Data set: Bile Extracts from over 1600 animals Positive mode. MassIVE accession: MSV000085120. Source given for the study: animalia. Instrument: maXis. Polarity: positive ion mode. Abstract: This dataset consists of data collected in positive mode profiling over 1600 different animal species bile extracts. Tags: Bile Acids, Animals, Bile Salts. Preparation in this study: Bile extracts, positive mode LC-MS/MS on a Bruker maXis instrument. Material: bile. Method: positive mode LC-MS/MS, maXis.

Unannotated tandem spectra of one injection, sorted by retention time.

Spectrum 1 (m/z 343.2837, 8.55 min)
data = [
    (104.108,2),
    (107.087,1),
    (124.999,7),
    (184.073,100),
    (185.075,6),
    (186.074,3),
    (256.259,4),
    (264.267,51),
    (265.273,12)
]

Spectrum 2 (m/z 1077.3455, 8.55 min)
data = [
    (184.071,3),
    (542.486,2),
    (666.482,17),
    (667.484,7),
    (668.487,2),
    (725.321,2),
    (725.556,100),
    (726.389,2),
    (726.559,43),
    (727.443,1),
    (727.564,11),
    (728.571,2)
]

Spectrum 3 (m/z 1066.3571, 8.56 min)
data = [
    (184.073,100),
    (185.077,5),
    (186.075,1),
    (198.087,1),
    (666.482,7),
    (667.484,3),
    (703.572,41),
    (704.574,17),
    (705.581,4),
    (725.555,47),
    (726.561,22),
    (727.560,5)
]

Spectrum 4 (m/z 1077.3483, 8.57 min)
data = [
    (184.072,2),
    (198.088,1),
    (542.490,2),
    (543.486,1),
    (666.483,16),
    (667.489,6),
    (668.490,2),
    (725.555,100),
    (726.559,43),
    (727.458,1),
    (727.568,11),
    (728.560,2)
]

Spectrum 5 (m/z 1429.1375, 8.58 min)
data = [
    (184.074,2),
    (542.487,1),
    (666.495,6),
    (667.480,2),
    (703.569,2),
    (725.558,100),
    (726.560,43),
    (727.564,11),
    (728.562,1),
    (1429.138,20)
]

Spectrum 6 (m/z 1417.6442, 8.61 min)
data = [
    (184.073,100),
    (666.482,5),
    (703.575,80),
    (704.577,40),
    (705.534,6),
    (705.591,8),
    (725.419,5),
    (725.556,58),
    (726.561,29),
    (727.569,10),
    (1406.149,14),
    (1407.062,6),
    (1407.174,10),
    (1408.177,8)
]

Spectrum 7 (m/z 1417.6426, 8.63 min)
data = [
    (184.073,100),
    (185.080,6),
    (703.576,93),
    (704.525,18),
    (704.580,33),
    (705.573,12),
    (725.554,84),
    (726.457,5),
    (726.554,34),
    (727.564,9),
    (1406.150,13),
    (1407.146,10),
    (1408.148,5),
    (1408.197,5)
]

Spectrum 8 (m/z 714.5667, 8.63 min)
data = [
    (125.000,2),
    (146.983,2),
    (184.073,100),
    (185.075,6),
    (542.489,10),
    (543.492,4),
    (666.484,14),
    (667.489,5),
    (668.493,1),
    (703.580,4),
    (704.586,2)
]

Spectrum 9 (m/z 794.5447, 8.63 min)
data = [
    (146.980,25),
    (164.996,3),
    (184.072,58),
    (185.071,11),
    (520.502,6),
    (542.488,84),
    (543.494,28),
    (544.497,11),
    (666.482,100),
    (667.477,36),
    (668.488,9),
    (725.557,62),
    (726.554,32),
    (727.567,7)
]

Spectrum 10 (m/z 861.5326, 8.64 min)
data = [
    (146.981,62),
    (184.073,49),
    (415.174,18),
    (471.240,19),
    (527.282,14),
    (542.488,74),
    (543.492,36),
    (666.477,89),
    (667.485,35),
    (668.481,12),
    (675.538,20),
    (725.558,100),
    (726.558,39),
    (799.526,13)
]

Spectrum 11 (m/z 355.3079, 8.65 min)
data = [
    (95.082,1),
    (96.081,1),
    (124.999,4),
    (158.086,2),
    (159.071,1),
    (159.091,3),
    (171.092,3),
    (172.095,1),
    (184.072,28),
    (185.074,5),
    (264.267,11),
    (265.268,9),
    (266.264,1),
    (355.307,100)
]

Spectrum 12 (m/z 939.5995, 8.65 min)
data = [
    (146.983,3),
    (184.074,3),
    (416.178,2),
    (542.489,4),
    (661.407,3),
    (666.483,7),
    (667.464,3),
    (725.543,3),
    (726.507,2),
    (726.558,3),
    (727.568,2),
    (937.525,3),
    (937.593,1),
    (939.598,100)
]

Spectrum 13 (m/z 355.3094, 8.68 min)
data = [
    (96.085,3),
    (98.982,5),
    (124.998,21),
    (158.087,4),
    (159.091,3),
    (171.093,3),
    (184.072,81),
    (185.076,16),
    (186.067,2),
    (256.266,2),
    (264.268,37),
    (265.272,29),
    (266.276,5),
    (355.306,100)
]

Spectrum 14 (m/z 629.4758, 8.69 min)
data = [
    (115.068,2),
    (209.114,9),
    (249.145,25),
    (250.148,3),
    (251.151,2),
    (303.233,3),
    (331.235,2),
    (334.238,2),
    (335.215,2),
    (349.231,100),
    (350.237,20),
    (351.235,3),
    (627.420,2),
    (629.475,54)
]

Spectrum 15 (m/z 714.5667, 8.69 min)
data = [
    (146.983,2),
    (184.073,100),
    (185.075,7),
    (542.488,9),
    (543.493,4),
    (666.383,2),
    (666.484,13),
    (667.485,6),
    (668.468,1),
    (703.574,4),
    (704.569,2)
]

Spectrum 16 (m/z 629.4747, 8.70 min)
data = [
    (209.072,2),
    (209.113,15),
    (235.134,5),
    (249.142,20),
    (250.136,4),
    (331.222,4),
    (332.226,2),
    (349.232,82),
    (350.237,17),
    (351.240,6),
    (561.276,2),
    (627.406,2),
    (627.448,4),
    (629.475,100)
]

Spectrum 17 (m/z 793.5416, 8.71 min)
data = [
    (146.960,4),
    (146.982,29),
    (184.073,100),
    (185.075,11),
    (186.074,4),
    (542.489,77),
    (543.494,28),
    (544.494,7),
    (666.483,75),
    (667.488,32),
    (668.506,5),
    (725.557,50),
    (726.561,26),
    (727.559,8)
]

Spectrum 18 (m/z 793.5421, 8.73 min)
data = [
    (146.981,38),
    (184.072,100),
    (185.077,23),
    (186.075,6),
    (542.489,92),
    (543.493,29),
    (544.498,8),
    (666.345,6),
    (666.481,91),
    (667.483,36),
    (668.494,8),
    (725.554,70),
    (726.553,26),
    (727.556,7)
]

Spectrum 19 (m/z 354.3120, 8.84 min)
data = [
    (104.106,1),
    (109.103,1),
    (124.999,4),
    (143.071,4),
    (144.075,3),
    (156.085,1),
    (184.072,40),
    (185.075,2),
    (186.076,1),
    (256.260,1),
    (264.267,21),
    (265.266,4),
    (266.269,1),
    (354.313,100)
]

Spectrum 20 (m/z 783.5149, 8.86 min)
data = [
    (125.001,2),
    (146.982,14),
    (184.072,100),
    (185.079,4),
    (542.402,2),
    (542.492,11),
    (543.498,4),
    (577.519,3),
    (599.491,5),
    (666.483,10),
    (667.483,4),
    (723.492,4),
    (725.555,8),
    (726.569,4)
]

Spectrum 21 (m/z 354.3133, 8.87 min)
data = [
    (98.980,1),
    (104.108,1),
    (125.000,7),
    (143.073,3),
    (144.079,7),
    (156.082,1),
    (184.073,48),
    (185.078,3),
    (186.077,1),
    (256.259,2),
    (264.190,1),
    (264.267,26),
    (265.269,8),
    (354.313,100)
]

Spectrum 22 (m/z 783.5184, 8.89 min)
data = [
    (124.998,3),
    (146.982,15),
    (184.073,100),
    (185.075,2),
    (542.487,9),
    (543.492,5),
    (577.516,3),
    (599.495,5),
    (600.502,3),
    (666.481,14),
    (667.478,4),
    (723.493,4),
    (725.560,8),
    (726.564,4)
]

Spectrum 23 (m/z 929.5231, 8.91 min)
data = [
    (146.976,10),
    (184.073,8),
    (315.016,6),
    (542.491,60),
    (543.489,10),
    (666.483,70),
    (667.406,9),
    (667.480,29),
    (668.488,10),
    (725.557,100),
    (726.544,50),
    (727.555,14),
    (790.499,6),
    (793.529,7)
]

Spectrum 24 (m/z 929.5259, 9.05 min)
data = [
    (146.986,15),
    (542.497,35),
    (543.492,21),
    (544.512,8),
    (666.475,58),
    (667.484,29),
    (675.531,7),
    (725.369,9),
    (725.434,11),
    (725.550,100),
    (726.438,7),
    (726.560,47),
    (727.557,11),
    (790.534,8)
]

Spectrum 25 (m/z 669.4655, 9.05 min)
data = [
    (178.105,29),
    (200.940,21),
    (226.955,21),
    (270.969,24),
    (311.286,100),
    (312.294,41),
    (363.253,22),
    (389.215,54),
    (531.321,25),
    (666.476,27),
    (666.519,24),
    (666.630,63),
    (667.461,65),
    (669.469,98)
]

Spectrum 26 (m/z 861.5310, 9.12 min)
data = [
    (146.983,36),
    (184.072,18),
    (216.921,11),
    (542.486,94),
    (543.490,40),
    (666.489,100),
    (667.482,61),
    (668.493,14),
    (675.542,20),
    (725.560,99),
    (726.559,42),
    (727.564,21),
    (790.537,9),
    (859.641,9)
]

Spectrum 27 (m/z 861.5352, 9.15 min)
data = [
    (146.981,27),
    (184.077,17),
    (208.002,9),
    (542.484,66),
    (543.492,26),
    (666.345,9),
    (666.481,100),
    (667.398,11),
    (667.489,48),
    (668.493,17),
    (675.534,11),
    (725.554,89),
    (726.555,42),
    (727.567,15)
]

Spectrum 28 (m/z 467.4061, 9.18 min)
data = [
    (135.003,7),
    (287.176,4),
    (324.193,4),
    (467.407,100)
]

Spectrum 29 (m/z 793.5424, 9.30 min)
data = [
    (146.980,37),
    (184.075,46),
    (186.077,11),
    (226.951,9),
    (542.492,87),
    (543.497,35),
    (666.485,100),
    (667.491,32),
    (668.501,11),
    (725.564,74),
    (726.519,24),
    (726.572,28),
    (727.556,10),
    (791.525,9)
]

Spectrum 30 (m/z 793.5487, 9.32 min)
data = [
    (146.983,27),
    (184.071,52),
    (506.265,10),
    (542.494,100),
    (543.485,29),
    (666.344,15),
    (666.482,96),
    (667.477,25),
    (668.514,16),
    (725.436,12),
    (725.555,81),
    (726.550,54),
    (790.540,21),
    (791.541,12)
]

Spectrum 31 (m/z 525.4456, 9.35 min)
data = [
    (135.001,5),
    (208.890,2),
    (312.825,2),
    (479.224,2),
    (486.255,2),
    (522.606,2),
    (523.420,5),
    (523.458,4),
    (523.595,3),
    (525.447,100)
]

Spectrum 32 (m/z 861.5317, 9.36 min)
data = [
    (146.982,13),
    (542.488,48),
    (543.451,12),
    (543.497,16),
    (666.476,46),
    (667.489,23),
    (725.559,58),
    (726.555,21),
    (727.587,10),
    (790.549,6),
    (857.215,34),
    (858.010,7),
    (858.208,100),
    (859.198,77)
]

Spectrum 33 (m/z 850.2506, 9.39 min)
data = [
    (223.060,28),
    (225.043,17),
    (285.008,24),
    (299.061,58),
    (301.058,17),
    (355.071,100),
    (356.069,39),
    (357.070,19),
    (359.030,39),
    (371.096,23),
    (373.080,17),
    (429.092,17),
    (542.494,28),
    (725.542,19)
]

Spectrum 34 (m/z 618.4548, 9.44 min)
data = [
    (333.237,7),
    (363.241,8),
    (393.916,7),
    (416.312,7),
    (416.346,8),
    (475.981,10),
    (477.968,12),
    (539.993,18),
    (560.497,100),
    (561.456,14),
    (561.498,45),
    (562.511,7),
    (615.490,31),
    (616.510,18)
]

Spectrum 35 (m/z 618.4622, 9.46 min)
data = [
    (363.251,47),
    (393.970,18),
    (415.979,16),
    (455.989,20),
    (477.986,16),
    (540.010,84),
    (557.978,16),
    (558.034,19),
    (560.430,20),
    (560.498,100),
    (561.508,61),
    (615.490,45),
    (616.455,18),
    (616.503,34)
]

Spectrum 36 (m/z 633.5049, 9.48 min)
data = [
    (158.970,2),
    (223.132,2),
    (226.943,3),
    (235.136,6),
    (249.154,3),
    (331.229,2),
    (333.247,2),
    (349.166,2),
    (349.233,34),
    (350.232,5),
    (562.518,2),
    (631.466,4),
    (631.533,5),
    (633.507,100)
]

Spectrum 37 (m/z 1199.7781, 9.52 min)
data = [
    (135.002,3),
    (219.174,3),
    (725.561,4),
    (731.418,3),
    (810.623,3),
    (1197.632,5),
    (1197.686,5),
    (1197.775,16),
    (1199.782,100)
]

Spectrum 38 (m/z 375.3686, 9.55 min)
data = [
    (100.107,2),
    (121.077,3),
    (135.097,2),
    (150.118,4),
    (165.134,17),
    (166.136,4),
    (178.146,4),
    (304.285,8),
    (305.298,4),
    (319.309,11),
    (320.294,3),
    (320.317,2),
    (373.240,3),
    (375.370,100)
]

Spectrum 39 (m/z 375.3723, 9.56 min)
data = [
    (121.075,5),
    (135.089,4),
    (150.113,6),
    (165.141,21),
    (166.141,5),
    (191.146,3),
    (262.244,4),
    (264.263,3),
    (283.259,3),
    (304.283,9),
    (319.306,14),
    (373.202,3),
    (373.249,3),
    (375.371,100)
]

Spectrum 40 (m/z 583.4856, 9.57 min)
data = [
    (205.040,4),
    (282.282,4),
    (301.303,4),
    (311.301,4),
    (386.392,5),
    (427.015,4),
    (518.535,4),
    (527.438,4),
    (539.368,4),
    (546.528,4),
    (564.543,4),
    (581.310,4),
    (581.456,5),
    (583.489,100)
]

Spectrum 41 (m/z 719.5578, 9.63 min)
data = [
    (135.006,6),
    (200.957,6),
    (208.076,5),
    (216.921,7),
    (270.978,6),
    (301.213,7),
    (314.854,5),
    (376.273,5),
    (439.313,22),
    (440.297,6),
    (560.470,9),
    (561.471,14),
    (616.513,5),
    (719.558,100)
]

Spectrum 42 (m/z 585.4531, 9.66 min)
data = [
    (135.001,11),
    (135.088,6),
    (175.026,5),
    (187.157,6),
    (244.981,9),
    (249.076,5),
    (331.226,9),
    (515.994,6),
    (529.343,7),
    (529.388,10),
    (553.476,7),
    (564.527,6),
    (583.475,12),
    (585.450,100)
]

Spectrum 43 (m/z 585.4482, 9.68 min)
data = [
    (135.004,5),
    (197.106,2),
    (200.946,3),
    (216.920,3),
    (226.950,4),
    (260.943,2),
    (331.228,5),
    (376.161,2),
    (529.383,13),
    (534.508,3),
    (583.458,3),
    (583.499,3),
    (583.534,2),
    (585.446,100)
]

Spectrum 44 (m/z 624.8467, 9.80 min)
data = [
    (158.964,20),
    (200.947,6),
    (216.896,6),
    (216.923,26),
    (218.914,5),
    (226.949,24),
    (284.998,5),
    (393.973,11),
    (477.994,5),
    (540.011,22),
    (560.514,5),
    (621.943,10),
    (622.027,100),
    (623.029,14)
]

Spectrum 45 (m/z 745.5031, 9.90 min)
data = [
    (135.001,9),
    (184.073,9),
    (200.948,12),
    (208.886,6),
    (226.958,5),
    (270.973,8),
    (344.873,6),
    (551.320,5),
    (605.543,12),
    (685.333,14),
    (685.431,100),
    (686.442,56),
    (687.457,8),
    (743.590,8)
]

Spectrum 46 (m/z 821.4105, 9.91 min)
data = [
    (157.079,4),
    (158.099,2),
    (216.924,3),
    (226.953,3),
    (282.274,4),
    (420.864,2),
    (638.606,4),
    (639.603,3),
    (685.232,2),
    (685.435,100),
    (686.439,46),
    (687.432,10),
    (688.454,2),
    (819.617,2)
]

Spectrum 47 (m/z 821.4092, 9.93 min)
data = [
    (156.133,4),
    (157.083,7),
    (158.153,4),
    (216.921,5),
    (226.952,12),
    (282.285,5),
    (300.281,4),
    (638.606,8),
    (685.302,5),
    (685.431,100),
    (686.329,6),
    (686.440,40),
    (687.365,4),
    (687.441,8)
]

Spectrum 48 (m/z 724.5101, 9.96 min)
data = [
    (146.981,1),
    (542.492,6),
    (543.494,3),
    (588.532,17),
    (589.531,7),
    (590.540,1),
    (666.426,1),
    (666.472,4),
    (667.485,2),
    (685.232,1),
    (685.434,100),
    (686.440,34),
    (687.441,5)
]

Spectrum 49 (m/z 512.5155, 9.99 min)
data = [
    (135.005,3),
    (158.964,3),
    (175.038,3),
    (176.063,2),
    (270.977,2),
    (327.267,2),
    (510.372,2),
    (510.509,7),
    (512.518,100)
]

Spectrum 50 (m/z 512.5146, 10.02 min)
data = [
    (135.005,2),
    (243.020,2),
    (256.271,2),
    (283.251,3),
    (467.319,2),
    (509.289,2),
    (510.366,2),
    (510.511,2),
    (512.514,100)
]

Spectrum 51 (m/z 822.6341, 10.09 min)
data = [
    (111.122,3),
    (134.999,3),
    (184.071,8),
    (216.922,16),
    (218.918,4),
    (226.938,5),
    (264.269,10),
    (270.960,4),
    (361.283,3),
    (640.595,4),
    (685.423,9),
    (697.494,3),
    (702.331,3),
    (822.644,100)
]

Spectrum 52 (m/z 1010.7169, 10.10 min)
data = [
    (146.987,8),
    (158.968,12),
    (200.951,6),
    (216.912,10),
    (226.949,17),
    (270.981,8),
    (351.204,7),
    (396.866,6),
    (666.537,7),
    (737.397,6),
    (810.586,10),
    (810.642,6),
    (848.663,8),
    (1010.704,100)
]

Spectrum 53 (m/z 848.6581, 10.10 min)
data = [
    (146.975,8),
    (158.963,10),
    (185.109,7),
    (216.924,8),
    (226.944,18),
    (270.982,6),
    (542.484,10),
    (599.502,6),
    (666.481,6),
    (721.533,10),
    (723.504,6),
    (725.565,11),
    (783.560,10),
    (848.657,100)
]

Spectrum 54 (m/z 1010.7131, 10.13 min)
data = [
    (135.001,6),
    (158.964,8),
    (216.912,5),
    (218.925,4),
    (226.945,21),
    (270.974,11),
    (394.886,7),
    (410.873,4),
    (482.356,4),
    (601.379,4),
    (751.496,5),
    (809.591,5),
    (848.633,4),
    (1010.711,100)
]

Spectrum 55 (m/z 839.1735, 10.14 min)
data = [
    (146.982,8),
    (158.967,13),
    (184.069,11),
    (216.922,12),
    (226.950,42),
    (299.055,14),
    (301.066,8),
    (355.069,17),
    (356.072,17),
    (357.060,8),
    (361.016,8),
    (362.927,18),
    (374.085,10),
    (839.176,100)
]

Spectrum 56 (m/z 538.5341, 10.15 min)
data = [
    (128.951,4),
    (158.972,5),
    (200.952,8),
    (216.920,7),
    (256.254,6),
    (262.255,5),
    (264.271,7),
    (282.280,4),
    (344.189,4),
    (499.274,4),
    (504.321,4),
    (536.491,8),
    (538.530,100)
]

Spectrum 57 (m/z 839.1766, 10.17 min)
data = [
    (158.963,21),
    (184.077,12),
    (223.061,11),
    (226.952,46),
    (285.000,11),
    (286.010,9),
    (294.930,9),
    (299.059,22),
    (355.064,15),
    (357.062,11),
    (361.019,7),
    (362.932,9),
    (430.901,7),
    (839.186,100)
]

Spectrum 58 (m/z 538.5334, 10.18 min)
data = [
    (135.009,4),
    (158.966,4),
    (200.946,13),
    (213.008,3),
    (226.945,4),
    (226.986,3),
    (256.256,5),
    (264.261,4),
    (282.282,3),
    (521.547,2),
    (525.241,3),
    (536.603,5),
    (538.536,100)
]

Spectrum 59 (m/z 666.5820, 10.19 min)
data = [
    (158.966,5),
    (165.015,5),
    (200.945,13),
    (208.892,5),
    (226.954,19),
    (260.949,6),
    (270.978,16),
    (294.912,5),
    (311.172,5),
    (311.295,100),
    (312.295,31),
    (313.298,6),
    (339.328,6),
    (666.579,79)
]

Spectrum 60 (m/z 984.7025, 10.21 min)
data = [
    (216.925,9),
    (218.918,9),
    (226.948,23),
    (228.965,6),
    (264.245,6),
    (264.274,11),
    (270.977,13),
    (294.949,6),
    (646.599,6),
    (725.547,6),
    (726.528,6),
    (782.557,7),
    (849.661,9),
    (984.697,100)
]

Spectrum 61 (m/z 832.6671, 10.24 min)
data = [
    (184.072,13),
    (200.946,10),
    (216.880,8),
    (216.919,15),
    (218.911,10),
    (226.950,25),
    (270.969,8),
    (355.067,15),
    (420.881,8),
    (553.491,8),
    (670.621,8),
    (695.609,8),
    (830.698,7),
    (832.667,100)
]

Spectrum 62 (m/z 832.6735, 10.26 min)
data = [
    (146.989,8),
    (184.079,9),
    (200.954,10),
    (216.921,11),
    (226.951,44),
    (282.277,7),
    (298.980,8),
    (354.901,9),
    (420.879,11),
    (422.889,8),
    (650.519,7),
    (652.639,8),
    (830.663,9),
    (832.665,100)
]

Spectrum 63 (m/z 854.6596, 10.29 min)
data = [
    (146.980,7),
    (216.920,18),
    (218.920,8),
    (226.949,32),
    (270.969,8),
    (362.929,6),
    (404.905,8),
    (448.937,12),
    (542.498,7),
    (602.602,8),
    (666.484,11),
    (721.566,8),
    (725.569,8),
    (854.671,100)
]

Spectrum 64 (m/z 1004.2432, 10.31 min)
data = [
    (158.951,9),
    (226.950,35),
    (270.963,19),
    (299.061,13),
    (355.064,14),
    (356.066,22),
    (357.058,17),
    (359.002,9),
    (371.103,8),
    (372.090,8),
    (429.097,12),
    (806.639,8),
    (1002.703,17),
    (1004.245,100)
]

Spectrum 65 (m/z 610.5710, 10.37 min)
data = [
    (135.004,33),
    (200.953,59),
    (216.912,7),
    (226.950,10),
    (255.222,9),
    (270.977,52),
    (283.213,15),
    (283.262,100),
    (284.265,23),
    (311.308,10),
    (341.150,6),
    (355.049,7),
    (544.264,9),
    (608.517,7)
]

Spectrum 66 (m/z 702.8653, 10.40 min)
data = [
    (158.963,27),
    (184.071,100),
    (185.075,8),
    (226.949,79),
    (227.958,6),
    (228.959,3),
    (294.946,3),
    (362.920,10),
    (434.903,2),
    (498.222,2),
    (569.444,2),
    (698.629,2),
    (699.653,3),
    (700.603,3)
]

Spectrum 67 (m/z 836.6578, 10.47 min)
data = [
    (135.001,10),
    (158.968,13),
    (184.071,14),
    (216.921,6),
    (218.918,6),
    (226.949,81),
    (227.964,6),
    (294.909,6),
    (362.926,28),
    (363.923,7),
    (430.903,18),
    (565.431,10),
    (704.634,7),
    (836.661,100)
]

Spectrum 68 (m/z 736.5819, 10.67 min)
data = [
    (134.993,1),
    (184.067,1),
    (226.953,2),
    (270.964,2),
    (668.411,3),
    (668.596,100),
    (669.453,3),
    (669.600,44),
    (670.456,2),
    (670.553,6),
    (670.605,11),
    (671.513,2),
    (671.607,3),
    (692.498,2)
]

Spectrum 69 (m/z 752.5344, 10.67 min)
data = [
    (176.067,4),
    (226.953,9),
    (616.370,5),
    (616.442,10),
    (616.565,100),
    (617.449,5),
    (617.564,53),
    (618.563,12),
    (709.300,5),
    (709.339,9),
    (709.380,13),
    (710.306,4),
    (710.384,10),
    (711.378,8)
]

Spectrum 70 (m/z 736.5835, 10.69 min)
data = [
    (668.331,1),
    (668.381,2),
    (668.597,100),
    (669.599,47),
    (670.485,2),
    (670.602,12),
    (671.599,3)
]

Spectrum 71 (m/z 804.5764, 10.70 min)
data = [
    (226.950,1),
    (270.983,1),
    (668.471,4),
    (668.596,100),
    (669.600,35),
    (670.601,15),
    (671.614,1)
]

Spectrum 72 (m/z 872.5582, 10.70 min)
data = [
    (158.964,87),
    (159.969,4),
    (209.116,3),
    (226.888,3),
    (226.952,100),
    (227.958,4),
    (270.981,3),
    (668.445,2),
    (668.527,6),
    (668.597,31),
    (669.603,15),
    (868.677,8),
    (869.684,10),
    (870.717,4)
]

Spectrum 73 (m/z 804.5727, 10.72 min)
data = [
    (184.073,1),
    (226.950,3),
    (270.986,2),
    (668.419,3),
    (668.597,100),
    (669.431,2),
    (669.502,4),
    (669.600,50),
    (670.501,2),
    (670.603,13),
    (671.605,2)
]

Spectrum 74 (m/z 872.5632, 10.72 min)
data = [
    (158.964,100),
    (225.102,3),
    (226.889,4),
    (226.952,95),
    (270.971,3),
    (668.379,4),
    (668.454,3),
    (668.594,37),
    (669.591,15),
    (670.578,3),
    (868.651,5),
    (868.699,9),
    (869.705,11),
    (870.685,5)
]

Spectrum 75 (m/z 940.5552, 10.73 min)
data = [
    (158.965,36),
    (159.969,2),
    (216.923,2),
    (226.950,100),
    (227.946,5),
    (228.959,3),
    (294.901,2),
    (294.936,8),
    (668.588,27),
    (669.610,10),
    (670.565,2),
    (670.602,2),
    (868.684,4),
    (869.702,5)
]

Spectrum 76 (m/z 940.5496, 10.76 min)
data = [
    (158.964,22),
    (216.923,3),
    (226.950,100),
    (270.976,5),
    (294.937,6),
    (349.235,3),
    (668.597,18),
    (669.610,10),
    (670.599,4),
    (868.660,6),
    (868.719,4),
    (869.582,3),
    (869.700,8),
    (870.705,4)
]

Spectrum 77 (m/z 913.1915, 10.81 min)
data = [
    (223.060,18),
    (225.039,16),
    (226.950,26),
    (285.003,11),
    (286.003,14),
    (299.065,22),
    (301.058,11),
    (355.069,36),
    (356.065,12),
    (357.053,27),
    (359.033,12),
    (360.033,12),
    (431.080,18),
    (913.198,100)
]

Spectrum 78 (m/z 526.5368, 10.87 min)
data = [
    (134.997,5),
    (189.059,5),
    (266.121,4),
    (309.150,4),
    (524.507,9),
    (524.549,5),
    (524.579,4),
    (526.535,100)
]

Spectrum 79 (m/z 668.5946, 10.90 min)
data = [
    (135.002,14),
    (158.959,9),
    (200.949,14),
    (226.955,19),
    (264.279,7),
    (270.978,9),
    (282.273,24),
    (300.244,8),
    (311.240,13),
    (311.294,94),
    (312.303,34),
    (648.618,10),
    (666.648,19),
    (668.598,100)
]

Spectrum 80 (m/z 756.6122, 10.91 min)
data = [
    (184.072,8),
    (226.945,10),
    (619.538,5),
    (619.577,5),
    (686.476,7),
    (686.605,77),
    (687.617,39),
    (688.451,6),
    (688.552,27),
    (688.617,100),
    (689.516,6),
    (689.622,53),
    (690.604,5),
    (692.631,8)
]

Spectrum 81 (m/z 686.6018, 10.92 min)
data = [
    (134.998,6),
    (196.951,4),
    (226.952,13),
    (334.980,5),
    (435.217,4),
    (616.554,6),
    (619.515,6),
    (619.546,7),
    (683.423,5),
    (684.621,5),
    (686.607,100)
]

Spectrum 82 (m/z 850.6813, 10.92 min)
data = [
    (158.964,6),
    (226.955,15),
    (362.920,6),
    (509.176,5),
    (581.450,5),
    (599.442,5),
    (599.521,7),
    (686.584,9),
    (723.528,6),
    (782.574,6),
    (850.671,100)
]

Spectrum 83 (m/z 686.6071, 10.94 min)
data = [
    (135.006,9),
    (158.975,4),
    (226.976,5),
    (349.232,5),
    (616.565,6),
    (618.591,7),
    (619.530,20),
    (620.538,16),
    (621.534,6),
    (626.601,4),
    (683.489,4),
    (683.582,5),
    (683.629,8),
    (686.603,100)
]

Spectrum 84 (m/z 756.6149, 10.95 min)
data = [
    (184.077,4),
    (226.948,5),
    (270.981,4),
    (619.522,12),
    (620.520,6),
    (686.504,4),
    (686.603,34),
    (687.622,23),
    (688.622,100),
    (689.493,4),
    (689.628,46),
    (690.600,4),
    (690.647,11),
    (692.622,4)
]

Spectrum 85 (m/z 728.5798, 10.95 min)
data = [
    (146.980,13),
    (542.487,20),
    (543.491,8),
    (660.468,8),
    (660.595,100),
    (661.457,6),
    (661.592,42),
    (662.491,8),
    (662.607,53),
    (663.518,6),
    (663.613,10),
    (666.495,15),
    (667.481,6),
    (685.447,14)
]

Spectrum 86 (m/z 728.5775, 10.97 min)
data = [
    (344.250,5),
    (542.498,13),
    (660.458,8),
    (660.592,100),
    (661.510,8),
    (661.590,38),
    (662.606,51),
    (663.602,23),
    (666.502,5),
    (667.462,6),
    (685.412,7),
    (686.443,9),
    (725.557,7),
    (726.675,5)
]

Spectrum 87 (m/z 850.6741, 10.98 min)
data = [
    (135.006,4),
    (146.980,8),
    (226.951,13),
    (254.158,5),
    (270.986,6),
    (343.153,4),
    (414.818,4),
    (504.173,4),
    (619.521,4),
    (688.627,5),
    (782.534,4),
    (782.573,4),
    (850.683,100)
]

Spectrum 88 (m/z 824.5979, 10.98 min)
data = [
    (158.963,8),
    (226.954,22),
    (619.534,6),
    (686.542,18),
    (686.603,31),
    (687.608,23),
    (688.426,7),
    (688.622,100),
    (689.553,10),
    (689.621,58),
    (690.561,8),
    (690.639,9),
    (692.579,6),
    (692.618,10)
]

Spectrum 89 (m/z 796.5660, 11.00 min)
data = [
    (135.008,6),
    (226.948,7),
    (542.475,8),
    (543.497,6),
    (656.615,4),
    (657.610,4),
    (660.587,100),
    (661.594,45),
    (662.538,19),
    (662.609,63),
    (663.600,24),
    (664.609,7),
    (666.492,8),
    (667.483,5)
]

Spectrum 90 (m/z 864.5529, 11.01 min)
data = [
    (158.964,100),
    (200.950,7),
    (226.950,97),
    (256.959,6),
    (270.977,6),
    (657.614,5),
    (660.591,13),
    (661.606,6),
    (662.598,15),
    (663.623,7),
    (666.496,9),
    (725.569,6),
    (726.559,5),
    (797.565,5)
]

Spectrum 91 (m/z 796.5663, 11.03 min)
data = [
    (226.955,7),
    (542.480,9),
    (543.503,8),
    (656.597,11),
    (657.536,8),
    (657.611,17),
    (660.469,10),
    (660.587,100),
    (661.596,30),
    (662.489,8),
    (662.541,15),
    (662.611,51),
    (663.604,19),
    (725.537,10)
]
